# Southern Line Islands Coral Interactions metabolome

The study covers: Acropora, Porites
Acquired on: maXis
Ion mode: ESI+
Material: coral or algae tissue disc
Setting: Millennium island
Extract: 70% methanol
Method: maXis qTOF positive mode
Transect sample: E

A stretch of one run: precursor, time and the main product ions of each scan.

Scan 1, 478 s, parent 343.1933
95.0913 / 23%
105.0020 / 18%
111.0625 / 21%
113.0577 / 20%
119.0153 / 19%
123.0151 / 24%
132.9908 / 18%
137.1309 / 20%
145.0302 / 18%
152.0034 / 18%
153.0263 / 36%
159.0421 / 18%
161.1220 / 21%
164.1067 / 22%
179.0758 / 21%
183.0381 / 21%
184.0532 / 20%
191.0332 / 20%
197.0464 / 24%
199.0518 / 19%
206.9232 / 20%
209.1566 / 22%
210.0873 / 19%
211.0722 / 26%
224.0671 / 20%
234.1066 / 20%
249.1784 / 24%
253.0672 / 21%
269.2371 / 21%
271.1509 / 23%
290.2094 / 25%
291.1239 / 20%
295.1551 / 18%
328.2151 / 18%
339.2350 / 19%
343.1918 / 100%

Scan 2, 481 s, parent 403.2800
85.9925 / 37%
105.0692 / 42%
121.0999 / 37%
122.0764 / 43%
123.0724 / 35%
130.9922 / 36%
133.0641 / 43%
153.0529 / 37%
154.0542 / 39%
193.0409 / 35%
208.9981 / 37%
219.1222 / 35%
222.1613 / 36%
223.1176 / 39%
249.0997 / 43%
251.0921 / 37%
259.1185 / 43%
274.2072 / 45%
275.1671 / 37%
277.1880 / 38%
285.1104 / 42%
296.1747 / 45%
307.3310 / 42%
311.1916 / 40%
319.2004 / 35%
335.1452 / 44%
337.2014 / 36%
343.1855 / 100%
345.2363 / 37%
349.1451 / 37%
351.8615 / 49%
353.1731 / 53%
358.1426 / 40%
373.1519 / 36%
392.2956 / 42%
401.2974 / 81%

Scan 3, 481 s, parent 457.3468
97.0615 / 8%
107.0821 / 7%
109.0622 / 8%
111.0499 / 11%
135.1165 / 10%
153.0504 / 8%
157.0852 / 9%
159.0746 / 8%
165.0519 / 8%
165.0896 / 8%
169.0151 / 7%
174.0064 / 8%
190.9863 / 11%
197.0434 / 9%
200.1905 / 8%
213.0370 / 8%
228.1851 / 8%
245.0982 / 7%
255.1261 / 8%
265.1475 / 7%
275.1313 / 7%
277.1781 / 7%
279.1498 / 8%
283.2617 / 8%
328.2148 / 7%
331.2216 / 9%
340.2326 / 10%
343.1944 / 11%
361.2076 / 9%
383.2812 / 9%
400.2790 / 8%
401.3070 / 11%
414.3331 / 8%
438.3761 / 10%
454.5027 / 8%
457.3446 / 100%

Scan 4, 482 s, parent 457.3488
109.1017 / 6%
123.0835 / 5%
143.1153 / 5%
151.0992 / 7%
153.0504 / 5%
165.1280 / 6%
175.0687 / 5%
187.0216 / 5%
193.0879 / 5%
210.1449 / 6%
214.1831 / 6%
216.0016 / 5%
225.0139 / 5%
242.2090 / 5%
242.2865 / 6%
247.1152 / 6%
253.1905 / 5%
265.2512 / 6%
265.7668 / 5%
273.3181 / 5%
307.1043 / 5%
311.2057 / 6%
341.1474 / 5%
343.1909 / 7%
354.6595 / 5%
361.1921 / 5%
377.2152 / 6%
389.2582 / 5%
397.3100 / 5%
401.2592 / 5%
405.1958 / 5%
413.3654 / 5%
414.3412 / 5%
431.2585 / 5%
455.3003 / 6%
457.3477 / 100%

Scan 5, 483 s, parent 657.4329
155.1728 / 14%
173.0809 / 13%
193.0741 / 11%
195.0537 / 14%
195.1343 / 14%
258.2894 / 13%
261.1011 / 12%
267.1206 / 55%
277.1847 / 12%
306.1703 / 14%
317.1535 / 15%
317.2669 / 12%
323.1822 / 23%
324.1786 / 18%
327.2226 / 11%
329.1349 / 12%
343.1929 / 20%
349.2091 / 100%
350.2132 / 56%
351.2174 / 18%
353.2275 / 18%
370.3085 / 12%
375.1423 / 14%
376.3081 / 23%
377.2616 / 16%
393.1870 / 11%
401.2967 / 11%
415.1722 / 18%
421.2455 / 13%
433.1828 / 13%
471.2363 / 18%
471.3743 / 13%
489.2618 / 12%
527.3033 / 19%
590.3613 / 17%
655.4438 / 14%

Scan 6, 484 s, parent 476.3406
109.0996 / 12%
111.0498 / 14%
121.1005 / 17%
139.1096 / 12%
153.0479 / 13%
163.1111 / 13%
189.1396 / 13%
195.1009 / 12%
207.1309 / 12%
229.0758 / 14%
251.1393 / 13%
259.2017 / 14%
275.1417 / 14%
276.7904 / 15%
284.8952 / 12%
290.1091 / 14%
305.2441 / 16%
308.1759 / 12%
312.1542 / 13%
320.1946 / 14%
342.2966 / 12%
343.1918 / 100%
344.1956 / 15%
345.1961 / 17%
347.1767 / 12%
354.7385 / 12%
361.2006 / 28%
362.2068 / 32%
417.3119 / 17%
423.1954 / 12%
441.1723 / 12%
473.3190 / 23%
473.3570 / 28%
474.2852 / 16%
474.3276 / 19%
474.7896 / 12%

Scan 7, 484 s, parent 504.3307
101.0087 / 32%
107.0512 / 33%
127.0743 / 33%
133.0090 / 29%
151.0698 / 32%
165.0882 / 93%
179.0697 / 74%
190.1143 / 34%
193.0464 / 37%
195.0425 / 30%
197.0773 / 100%
198.0840 / 34%
207.1348 / 30%
218.1275 / 31%
224.0609 / 29%
236.1275 / 61%
241.1631 / 34%
251.1645 / 32%
289.1843 / 31%
293.1408 / 35%
301.9880 / 31%
332.1830 / 53%
335.1510 / 32%
343.1948 / 33%
349.0259 / 30%
357.0322 / 33%
392.1946 / 42%
393.3289 / 38%
395.1601 / 47%
442.2998 / 32%
444.3082 / 42%
445.3094 / 44%
447.2707 / 41%
459.2629 / 33%
501.3657 / 67%
502.3065 / 75%

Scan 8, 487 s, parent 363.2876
57.0068 / 17%
95.0876 / 24%
106.0716 / 17%
109.0639 / 32%
121.0652 / 21%
121.1024 / 21%
138.0955 / 18%
146.0995 / 17%
151.1452 / 19%
161.0466 / 18%
166.1249 / 18%
179.1407 / 100%
180.1058 / 17%
180.1458 / 34%
181.1436 / 22%
187.1664 / 21%
201.0121 / 24%
207.0954 / 24%
214.0847 / 19%
221.1871 / 19%
229.0796 / 19%
234.1227 / 20%
259.1353 / 17%
263.1959 / 24%
265.1943 / 20%
270.1332 / 19%
289.1345 / 21%
289.2428 / 28%
299.1833 / 36%
305.1725 / 22%
306.2234 / 18%
313.2604 / 19%
317.2081 / 39%
331.2661 / 21%
346.2736 / 20%
361.3713 / 18%

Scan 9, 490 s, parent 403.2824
92.0246 / 35%
109.0642 / 35%
109.0995 / 40%
116.9914 / 36%
125.0608 / 45%
127.0832 / 41%
135.1151 / 38%
147.1159 / 44%
153.0501 / 45%
177.0121 / 36%
177.1207 / 38%
179.1421 / 40%
191.0384 / 35%
191.0741 / 38%
219.1721 / 35%
235.1431 / 49%
236.1329 / 42%
243.2072 / 37%
277.2408 / 35%
278.2325 / 40%
291.2321 / 38%
307.2122 / 41%
331.2069 / 37%
337.2323 / 47%
338.2308 / 35%
347.2952 / 36%
358.2064 / 35%
368.8618 / 39%
370.2009 / 37%
371.2454 / 41%
385.2670 / 96%
386.2745 / 100%
401.1591 / 38%
401.2386 / 39%
401.2637 / 36%
401.3049 / 48%

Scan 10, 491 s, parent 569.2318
97.0634 / 53%
123.1143 / 55%
125.0608 / 52%
161.0965 / 57%
166.0883 / 51%
173.0781 / 63%
183.0956 / 49%
206.0905 / 51%
235.1339 / 49%
237.8887 / 54%
248.1298 / 82%
249.1372 / 63%
258.2888 / 66%
261.1084 / 58%
261.1824 / 55%
263.1191 / 57%
264.1338 / 63%
265.1051 / 55%
267.1929 / 51%
272.2560 / 58%
281.1650 / 58%
284.2974 / 51%
302.2543 / 54%
306.1352 / 58%
325.1532 / 49%
339.1905 / 61%
363.2793 / 53%
381.0282 / 65%
388.2376 / 52%
421.2526 / 60%
433.2609 / 60%
441.1847 / 52%
504.3254 / 55%
565.8219 / 60%
566.3807 / 64%
569.2364 / 100%

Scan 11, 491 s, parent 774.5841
101.0966 / 6%
124.0480 / 7%
131.0627 / 8%
184.0745 / 7%
305.1435 / 8%
309.1478 / 7%
335.2155 / 9%
345.3174 / 7%
353.0157 / 6%
376.2448 / 8%
376.3147 / 39%
377.1656 / 8%
377.2313 / 8%
377.3221 / 6%
391.3103 / 8%
393.2458 / 7%
416.3446 / 8%
418.0317 / 7%
418.2838 / 7%
421.1913 / 9%
421.2533 / 100%
421.3878 / 7%
422.2506 / 36%
423.2648 / 7%
426.1893 / 6%
438.2182 / 8%
440.8085 / 7%
441.2186 / 6%
457.2688 / 7%
462.3175 / 8%
463.3322 / 7%
477.2559 / 7%
535.3201 / 7%
551.9279 / 8%
707.4686 / 7%
771.4304 / 8%

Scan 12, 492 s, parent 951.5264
236.1577 / 11%
257.1169 / 13%
284.9122 / 12%
314.2714 / 11%
339.3045 / 11%
349.2270 / 10%
376.3113 / 10%
387.1172 / 10%
408.2947 / 9%
421.2486 / 12%
422.2627 / 9%
440.2868 / 10%
475.3322 / 9%
487.3708 / 11%
504.3129 / 9%
521.0406 / 11%
521.2951 / 19%
548.7023 / 12%
553.2567 / 100%
554.2562 / 30%
554.3392 / 16%
556.2762 / 17%
569.2324 / 10%
574.3286 / 9%
594.3717 / 8%
596.4158 / 10%
602.2335 / 10%
604.4041 / 11%
618.3553 / 9%
643.8033 / 10%
657.2400 / 11%
719.4146 / 11%
804.4246 / 16%
843.5337 / 10%
937.0512 / 9%
949.5640 / 15%

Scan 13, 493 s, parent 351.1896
95.0835 / 31%
97.1027 / 30%
105.0714 / 32%
109.0985 / 41%
119.0825 / 39%
123.0804 / 75%
123.1167 / 38%
136.0864 / 30%
137.1286 / 29%
139.0722 / 29%
139.1309 / 38%
150.1369 / 38%
153.0210 / 38%
163.0808 / 40%
165.1614 / 30%
177.1633 / 41%
179.0598 / 36%
194.0849 / 40%
201.0110 / 41%
203.0677 / 40%
207.1637 / 30%
216.1129 / 30%
218.1718 / 35%
219.2108 / 35%
225.1708 / 36%
239.0908 / 31%
250.1344 / 30%
275.0748 / 37%
275.2729 / 35%
291.1578 / 31%
293.1988 / 57%
296.1612 / 33%
304.8763 / 41%
313.0519 / 40%
338.7623 / 39%
349.1902 / 100%

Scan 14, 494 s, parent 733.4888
107.9697 / 6%
131.0652 / 5%
137.0563 / 5%
138.0671 / 5%
151.1115 / 5%
153.0530 / 5%
153.1663 / 5%
164.9210 / 5%
175.1346 / 7%
223.0999 / 5%
231.1260 / 6%
249.9865 / 5%
263.0614 / 5%
263.1873 / 6%
288.9241 / 5%
307.1498 / 6%
309.1124 / 5%
325.2363 / 6%
335.2158 / 6%
344.8188 / 5%
360.2779 / 5%
372.1110 / 5%
418.2910 / 13%
419.2752 / 12%
419.3035 / 8%
421.0327 / 5%
421.2570 / 100%
421.3082 / 10%
422.2598 / 17%
423.2656 / 11%
441.1352 / 6%
461.1934 / 5%
466.2722 / 6%
566.1779 / 5%
694.3180 / 5%
731.5031 / 5%

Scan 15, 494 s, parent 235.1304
118.9631 / 17%
120.9970 / 26%
122.0128 / 24%
127.0049 / 15%
137.0936 / 28%
139.0041 / 30%
143.0337 / 32%
151.8587 / 19%
155.9673 / 34%
157.0155 / 29%
164.9833 / 100%
168.9298 / 30%
182.9938 / 38%
183.9965 / 18%
190.9644 / 33%
192.1765 / 35%
193.0300 / 29%
197.0995 / 32%
201.0127 / 84%
202.0507 / 21%
219.0149 / 38%

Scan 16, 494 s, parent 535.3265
112.0547 / 32%
123.0438 / 36%
133.0252 / 34%
133.0688 / 33%
209.0768 / 27%
247.1268 / 27%
249.0716 / 27%
252.0898 / 30%
265.1638 / 28%
267.0632 / 36%
275.1607 / 31%
277.1816 / 32%
293.1718 / 29%
329.1929 / 34%
335.2135 / 72%
335.2693 / 31%
336.2159 / 32%
423.8389 / 30%
424.2046 / 40%
425.2109 / 38%
427.4770 / 33%
431.2630 / 28%
447.3604 / 27%
450.2360 / 29%
459.1653 / 26%
463.2571 / 29%
479.2588 / 27%
489.4294 / 33%
497.4271 / 27%
501.7912 / 28%
532.3456 / 35%
532.3842 / 45%
532.4216 / 37%
533.3599 / 34%
533.4164 / 37%
535.3203 / 100%

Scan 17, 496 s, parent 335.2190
97.0970 / 33%
105.0736 / 28%
109.1019 / 48%
125.0189 / 50%
127.0365 / 41%
135.1017 / 39%
137.1241 / 43%
143.0221 / 47%
147.0150 / 38%
149.0248 / 100%
159.0022 / 36%
163.0099 / 35%
163.1192 / 59%
167.0290 / 40%
181.0632 / 33%
182.9965 / 34%
193.0856 / 46%
203.1418 / 34%
209.1483 / 37%
221.1100 / 36%
222.1055 / 23%
224.1273 / 79%
237.1104 / 30%
244.2271 / 46%
253.0645 / 23%
261.1447 / 40%
267.1255 / 25%
268.2587 / 26%
277.1058 / 57%
277.1655 / 28%
295.2000 / 27%
299.1732 / 34%
305.1688 / 24%
307.2166 / 36%
315.1689 / 50%
333.3267 / 37%

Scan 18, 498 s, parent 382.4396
66.0311 / 22%
98.9710 / 26%
99.0938 / 22%
109.1020 / 22%
119.0848 / 20%
122.0701 / 21%
123.0815 / 20%
124.0860 / 21%
130.0761 / 26%
133.0735 / 24%
133.1057 / 30%
139.1099 / 24%
143.1125 / 22%
150.1322 / 22%
158.1600 / 21%
170.9928 / 32%
179.1400 / 23%
188.1477 / 19%
189.1099 / 24%
197.0801 / 23%
201.0564 / 28%
213.1435 / 28%
228.1826 / 26%
249.8861 / 23%
250.1788 / 23%
267.1136 / 24%
280.1955 / 21%
294.1817 / 22%
295.1862 / 38%
313.2037 / 21%
314.1696 / 28%
324.3273 / 23%
335.1823 / 21%
363.2249 / 25%
372.9220 / 20%
382.4402 / 100%

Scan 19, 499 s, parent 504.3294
159.1224 / 10%
165.0858 / 9%
180.1348 / 8%
190.1236 / 21%
191.1068 / 8%
196.1088 / 8%
207.0606 / 8%
209.1163 / 17%
216.1030 / 10%
222.2001 / 10%
234.1100 / 11%
236.1228 / 26%
237.1284 / 14%
252.1164 / 9%
253.1337 / 9%
254.1369 / 13%
272.0890 / 10%
275.1595 / 13%
277.1816 / 8%
304.2581 / 8%
305.1738 / 15%
323.1435 / 12%
332.1804 / 14%
344.7412 / 9%
362.2337 / 8%
388.2407 / 12%
390.1956 / 12%
392.2062 / 12%
403.2154 / 9%
417.2880 / 11%
418.2684 / 10%
422.3038 / 10%
444.3060 / 54%
445.3099 / 28%
501.3853 / 10%
504.3280 / 100%

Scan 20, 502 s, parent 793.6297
80.9024 / 9%
121.0975 / 9%
164.0977 / 14%
192.1458 / 10%
206.1219 / 10%
209.1130 / 9%
217.1115 / 10%
220.1627 / 21%
221.1725 / 61%
222.1807 / 24%
225.0629 / 9%
236.1579 / 17%
239.1119 / 10%
249.1812 / 10%
250.1757 / 100%
251.1790 / 10%
263.1156 / 16%
266.1699 / 70%
267.1701 / 10%
277.1314 / 12%
362.2934 / 36%
369.2288 / 11%
377.1259 / 10%
384.3219 / 11%
405.2944 / 9%
406.2914 / 28%
406.7192 / 9%
407.1774 / 9%
408.3105 / 23%
408.8654 / 10%
409.3070 / 9%
449.3051 / 9%
477.3123 / 9%
513.2236 / 9%
543.1074 / 9%
623.3434 / 10%

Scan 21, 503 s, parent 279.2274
107.0819 / 35%
108.0839 / 35%
109.0973 / 29%
119.0843 / 29%
121.1040 / 15%
123.0766 / 35%
134.0990 / 27%
144.9966 / 27%
149.0230 / 100%
150.0950 / 36%
151.0035 / 41%
153.0230 / 35%
157.2021 / 9%
159.1119 / 34%
179.1179 / 5%
183.1169 / 33%
184.9096 / 28%
185.0070 / 22%
191.0574 / 39%
197.0877 / 29%
210.0146 / 25%
237.0081 / 27%
254.0616 / 27%
267.0624 / 9%

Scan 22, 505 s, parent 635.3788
101.0585 / 13%
125.1274 / 14%
145.0972 / 13%
221.1711 / 14%
222.1282 / 15%
235.1396 / 13%
249.1020 / 13%
249.1385 / 14%
250.1742 / 43%
251.1190 / 13%
271.1173 / 14%
311.9145 / 17%
314.2141 / 14%
319.2206 / 15%
331.2250 / 28%
362.2856 / 14%
364.2278 / 16%
365.1856 / 14%
371.2120 / 13%
374.8061 / 17%
421.1947 / 14%
430.2083 / 15%
462.2782 / 17%
463.2899 / 19%
464.2468 / 16%
506.4102 / 14%
510.2873 / 14%
520.2899 / 14%
551.4081 / 13%
575.3466 / 16%
576.3978 / 15%
577.4268 / 14%
632.4274 / 24%
633.4142 / 40%
633.4608 / 18%
635.3800 / 100%

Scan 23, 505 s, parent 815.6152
164.0960 / 4%
173.8327 / 4%
206.0559 / 4%
214.0632 / 3%
221.1741 / 9%
222.1983 / 3%
231.0981 / 3%
236.1575 / 5%
250.1773 / 6%
266.1704 / 6%
307.1103 / 3%
315.1956 / 3%
338.6587 / 4%
390.1727 / 3%
399.1917 / 3%
408.3003 / 12%
411.2387 / 4%
421.1988 / 4%
428.3222 / 3%
429.1934 / 3%
430.0968 / 3%
430.2899 / 100%
431.2950 / 32%
432.2903 / 7%
433.1981 / 3%
433.2524 / 5%
433.3101 / 5%
435.2639 / 4%
443.3479 / 4%
449.2530 / 4%
463.2247 / 5%
475.3396 / 3%
479.2558 / 5%
517.3513 / 4%
553.2651 / 5%
812.4581 / 3%

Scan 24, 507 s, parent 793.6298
150.0861 / 12%
163.1493 / 5%
164.0994 / 4%
192.1346 / 13%
205.1290 / 4%
206.1551 / 7%
216.9240 / 5%
220.1620 / 16%
221.1725 / 72%
222.1768 / 23%
223.1766 / 5%
231.0502 / 5%
236.1594 / 23%
236.2050 / 6%
248.1620 / 6%
249.1726 / 8%
250.1751 / 100%
251.1815 / 27%
266.1261 / 4%
266.1707 / 41%
267.1151 / 5%
277.1781 / 5%
294.1652 / 5%
362.3011 / 20%
363.3104 / 5%
383.3088 / 8%
388.2889 / 4%
405.2857 / 5%
405.3569 / 4%
406.2906 / 6%
407.2939 / 6%
408.3077 / 17%
409.3095 / 8%
439.2224 / 4%
505.2923 / 5%
516.3337 / 9%

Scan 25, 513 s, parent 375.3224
93.0681 / 21%
105.0692 / 19%
108.0750 / 20%
117.0646 / 20%
119.0910 / 19%
129.0721 / 21%
131.1767 / 18%
134.0323 / 17%
140.9962 / 17%
141.0174 / 19%
145.0615 / 17%
163.0755 / 25%
176.1209 / 23%
187.0976 / 23%
189.1067 / 26%
201.1208 / 20%
207.1634 / 22%
209.0900 / 24%
221.0353 / 24%
226.1571 / 17%
233.1149 / 30%
253.1397 / 17%
269.0146 / 19%
294.2834 / 22%
301.1411 / 17%
305.0810 / 21%
306.2641 / 21%
309.7395 / 21%
313.1606 / 17%
317.1823 / 21%
319.2230 / 19%
326.0619 / 17%
358.1386 / 20%
373.2074 / 23%
373.3044 / 18%
375.3238 / 100%

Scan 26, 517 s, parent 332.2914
105.0694 / 67%
107.0514 / 64%
111.0458 / 80%
115.0985 / 86%
117.0648 / 58%
122.0920 / 39%
123.0439 / 55%
123.1145 / 48%
130.0737 / 69%
136.0029 / 67%
146.0559 / 45%
149.0197 / 70%
150.0785 / 34%
151.0774 / 59%
166.1682 / 100%
169.0467 / 55%
169.0826 / 44%
179.0226 / 100%
207.1323 / 62%
214.9939 / 31%
230.1498 / 25%
243.1332 / 20%
252.1405 / 72%
259.1252 / 44%
273.1670 / 52%
277.1453 / 33%
327.9989 / 56%
329.2364 / 56%

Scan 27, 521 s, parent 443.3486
113.0618 / 11%
123.0591 / 18%
123.1209 / 16%
147.1159 / 14%
152.1455 / 12%
193.0822 / 12%
195.0952 / 15%
195.2398 / 13%
197.0740 / 12%
197.1159 / 12%
217.1965 / 12%
233.0905 / 13%
235.0484 / 13%
237.1065 / 17%
261.1470 / 13%
270.1812 / 12%
273.2553 / 14%
288.2136 / 16%
307.1737 / 16%
308.1897 / 15%
313.3261 / 11%
315.2173 / 15%
321.2424 / 13%
323.2216 / 14%
324.3354 / 12%
332.2980 / 33%
341.2021 / 12%
343.2050 / 13%
347.2914 / 12%
359.2392 / 13%
363.2262 / 14%
366.4042 / 13%
401.2348 / 12%
429.2806 / 11%
430.2915 / 13%
441.3568 / 100%

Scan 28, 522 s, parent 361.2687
67.9662 / 28%
85.0317 / 47%
107.9633 / 37%
112.9877 / 34%
132.0763 / 41%
139.0719 / 42%
140.0406 / 48%
155.0784 / 31%
157.1000 / 42%
159.0794 / 34%
163.9790 / 47%
172.1054 / 58%
173.1147 / 45%
233.0753 / 35%
238.1650 / 43%
250.1623 / 54%
257.1070 / 31%
265.1245 / 49%
268.2903 / 42%
277.1731 / 38%
293.1338 / 26%
303.1927 / 33%
304.1430 / 45%
313.2064 / 43%
315.2032 / 44%
317.0610 / 36%
318.1677 / 33%
319.2122 / 38%
320.1232 / 46%
335.1813 / 48%
340.9522 / 38%
356.2051 / 40%
359.1788 / 100%
359.2524 / 46%
359.3227 / 35%
361.2737 / 35%

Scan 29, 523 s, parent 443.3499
107.0864 / 16%
121.0957 / 11%
122.0700 / 11%
123.0792 / 17%
139.0770 / 12%
146.9762 / 16%
156.1116 / 15%
158.9568 / 12%
163.0327 / 14%
192.0828 / 12%
194.1073 / 16%
201.0902 / 13%
213.1100 / 15%
215.1049 / 15%
215.1792 / 11%
216.1483 / 11%
221.0033 / 12%
231.1413 / 13%
232.2168 / 14%
254.1827 / 17%
257.1331 / 12%
267.2619 / 12%
281.1857 / 12%
294.1748 / 11%
305.0956 / 11%
321.2503 / 12%
323.2225 / 11%
327.1813 / 11%
331.2554 / 14%
349.2721 / 12%
357.2360 / 14%
385.2958 / 13%
440.3458 / 12%
441.2526 / 15%
441.3528 / 100%
443.3534 / 46%

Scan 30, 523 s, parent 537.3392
126.0200 / 19%
147.1210 / 22%
151.0668 / 21%
167.0632 / 31%
170.1090 / 21%
177.1290 / 42%
178.1264 / 21%
193.0454 / 28%
204.1398 / 45%
205.1464 / 19%
211.0570 / 34%
213.0750 / 20%
223.0882 / 23%
235.1284 / 29%
251.1335 / 32%
256.2612 / 32%
257.2777 / 26%
282.3120 / 23%
284.3066 / 34%
286.3094 / 30%
365.1876 / 20%
389.2313 / 20%
424.2167 / 19%
425.2157 / 32%
426.2191 / 39%
427.2387 / 19%
462.3999 / 23%
477.3171 / 22%
478.3183 / 22%
479.2679 / 21%
479.3681 / 20%
495.2692 / 20%
521.5957 / 23%
535.2385 / 20%
535.3193 / 63%
537.3346 / 100%

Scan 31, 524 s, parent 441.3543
95.0794 / 21%
105.0730 / 20%
119.0849 / 16%
121.0953 / 18%
123.0745 / 16%
123.1562 / 20%
138.0738 / 22%
147.1158 / 17%
150.0635 / 22%
153.0872 / 18%
153.1487 / 21%
154.0293 / 21%
161.0535 / 20%
167.0266 / 20%
174.1336 / 17%
177.0862 / 34%
179.0621 / 20%
190.0657 / 16%
193.0987 / 18%
195.0961 / 37%
220.1395 / 16%
232.0918 / 16%
254.1380 / 16%
256.2604 / 21%
284.1798 / 16%
293.1678 / 25%
310.1107 / 16%
319.0450 / 19%
331.1633 / 20%
336.7827 / 17%
351.1487 / 18%
366.2860 / 18%
379.2003 / 18%
383.3041 / 18%
439.3219 / 27%
441.3492 / 100%

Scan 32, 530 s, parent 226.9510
90.9756 / 51%
97.0673 / 81%
97.1006 / 58%
107.0903 / 81%
117.0646 / 100%
125.0942 / 69%
128.0723 / 81%
128.9636 / 54%
139.1095 / 58%
139.9818 / 69%
156.0341 / 90%
169.1107 / 71%
171.9123 / 10%
184.0961 / 85%
188.1445 / 86%
193.1209 / 73%
194.1346 / 95%
197.1411 / 92%
206.1534 / 63%
209.0468 / 41%

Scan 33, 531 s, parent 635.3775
133.1029 / 11%
151.1038 / 10%
151.1772 / 12%
159.1144 / 10%
199.0681 / 10%
209.0739 / 19%
211.0932 / 13%
226.9456 / 31%
233.0769 / 26%
234.0758 / 11%
251.0879 / 44%
251.2388 / 10%
253.0981 / 10%
266.1396 / 10%
269.1009 / 43%
277.1709 / 9%
280.1611 / 13%
290.8617 / 11%
304.9033 / 10%
306.1627 / 16%
307.1490 / 19%
309.1483 / 15%
325.1574 / 22%
333.1617 / 14%
474.2946 / 10%
520.2825 / 12%
572.3804 / 10%
573.3916 / 10%
575.3510 / 39%
576.3777 / 10%
578.3621 / 11%
582.5029 / 10%
632.0391 / 11%
632.4089 / 21%
633.3983 / 16%
635.3710 / 100%

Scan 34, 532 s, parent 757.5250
115.0767 / 46%
117.0924 / 47%
137.1259 / 43%
149.0994 / 57%
157.0824 / 54%
158.9638 / 44%
177.1099 / 45%
183.0846 / 45%
206.1360 / 50%
217.0966 / 43%
226.9434 / 48%
243.9493 / 50%
261.1371 / 60%
280.1777 / 44%
288.1728 / 46%
291.1876 / 46%
297.1717 / 45%
302.7074 / 47%
306.2079 / 50%
307.1301 / 53%
311.1840 / 51%
335.1961 / 65%
335.2283 / 48%
341.2461 / 100%
376.1638 / 46%
377.2260 / 44%
389.2535 / 57%
390.7038 / 42%
419.2488 / 42%
434.8942 / 52%
492.8862 / 60%
521.2848 / 63%
556.8619 / 44%
621.3766 / 47%
727.4856 / 49%
754.3717 / 46%

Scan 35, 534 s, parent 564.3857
113.0556 / 34%
137.0615 / 29%
151.0357 / 31%
169.1161 / 32%
170.0959 / 31%
212.1753 / 41%
217.1045 / 42%
223.0925 / 30%
226.9491 / 54%
265.1444 / 37%
289.1102 / 32%
307.1534 / 29%
324.2142 / 28%
329.1605 / 28%
333.2825 / 33%
334.9378 / 35%
342.2567 / 28%
370.2531 / 60%
379.2399 / 28%
419.7758 / 40%
452.2501 / 45%
452.2758 / 30%
468.9062 / 31%
475.3238 / 29%
482.3093 / 31%
482.3749 / 78%
503.3306 / 57%
504.3633 / 70%
504.4043 / 38%
507.2497 / 34%
561.3411 / 40%
561.3867 / 30%
561.4451 / 47%
562.3406 / 43%
562.4448 / 34%
564.3818 / 100%

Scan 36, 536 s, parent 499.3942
107.0800 / 12%
118.0445 / 14%
128.9568 / 12%
135.0874 / 15%
147.1183 / 15%
158.9661 / 28%
167.0619 / 13%
177.0942 / 14%
179.1022 / 16%
193.0794 / 13%
198.0727 / 12%
226.9441 / 37%
231.1317 / 13%
240.2335 / 13%
249.1057 / 12%
252.0515 / 14%
287.1199 / 14%
291.1981 / 16%
319.1447 / 14%
349.2638 / 12%
351.1754 / 13%
389.2578 / 12%
397.3612 / 15%
404.7028 / 12%
411.2999 / 13%
427.3817 / 14%
431.2664 / 16%
439.3096 / 16%
441.2431 / 13%
455.2494 / 13%
462.2789 / 17%
463.3793 / 12%
485.3976 / 14%
496.2577 / 21%
497.3273 / 15%
499.3939 / 100%

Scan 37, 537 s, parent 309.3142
107.0800 / 78%
109.0995 / 63%
111.0833 / 74%
116.1039 / 74%
135.0758 / 54%
156.1410 / 100%
173.0204 / 78%
177.1656 / 76%
181.0518 / 50%
187.1248 / 76%
191.0300 / 61%
198.0951 / 100%
201.0840 / 80%
203.8323 / 9%
205.0774 / 70%
213.1646 / 52%
215.0576 / 81%
218.8687 / 89%
228.2390 / 67%
233.2242 / 80%
239.0380 / 91%
266.1235 / 69%
282.9298 / 19%
286.1258 / 57%
307.1458 / 85%

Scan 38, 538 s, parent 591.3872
99.0321 / 41%
121.0844 / 38%
141.0552 / 35%
153.0576 / 40%
193.1209 / 40%
195.1032 / 29%
207.0942 / 31%
208.9605 / 38%
233.1178 / 36%
233.1512 / 36%
244.2076 / 35%
273.1697 / 30%
275.1569 / 40%
279.8016 / 31%
280.0880 / 37%
307.1478 / 29%
309.1687 / 31%
316.9404 / 31%
319.1909 / 31%
319.2477 / 29%
329.2320 / 31%
345.2692 / 37%
348.1858 / 29%
356.1525 / 30%
377.8799 / 42%
382.2489 / 31%
395.1899 / 30%
459.1090 / 31%
475.2056 / 32%
499.7993 / 37%
531.3535 / 30%
537.4218 / 36%
544.4207 / 31%
588.4631 / 35%
589.4435 / 76%
591.3822 / 100%

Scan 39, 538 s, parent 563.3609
95.9528 / 23%
169.0843 / 22%
170.0904 / 28%
181.1161 / 26%
190.1179 / 20%
197.0802 / 55%
199.0936 / 37%
223.0757 / 23%
223.1382 / 29%
226.9470 / 62%
253.1111 / 19%
270.3153 / 20%
310.3001 / 20%
323.1429 / 21%
329.0912 / 19%
332.0984 / 20%
333.2020 / 20%
334.3073 / 21%
347.1727 / 21%
375.2498 / 19%
391.2037 / 44%
400.8561 / 22%
417.3685 / 20%
427.1965 / 20%
448.3452 / 26%
451.2319 / 23%
485.3603 / 19%
501.1574 / 20%
503.3326 / 42%
504.2544 / 25%
531.2432 / 32%
560.4000 / 61%
561.3448 / 53%
561.4122 / 32%
561.4308 / 40%
563.3639 / 100%

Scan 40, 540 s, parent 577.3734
117.0926 / 27%
123.0393 / 22%
151.0331 / 22%
158.9616 / 40%
159.1122 / 24%
161.0259 / 26%
179.0997 / 22%
184.8910 / 26%
194.0820 / 22%
213.1154 / 23%
225.0959 / 24%
226.9511 / 32%
239.1152 / 22%
309.1270 / 25%
317.2420 / 23%
319.2196 / 26%
347.2993 / 23%
351.1897 / 24%
355.1319 / 25%
366.4083 / 22%
420.3465 / 23%
421.3139 / 25%
445.6526 / 25%
465.2237 / 26%
465.2493 / 62%
467.2463 / 29%
518.3046 / 23%
524.3576 / 25%
533.3782 / 23%
542.2594 / 27%
542.3243 / 25%
575.3434 / 22%
575.4045 / 49%
575.4193 / 27%
575.4656 / 28%
577.3726 / 100%
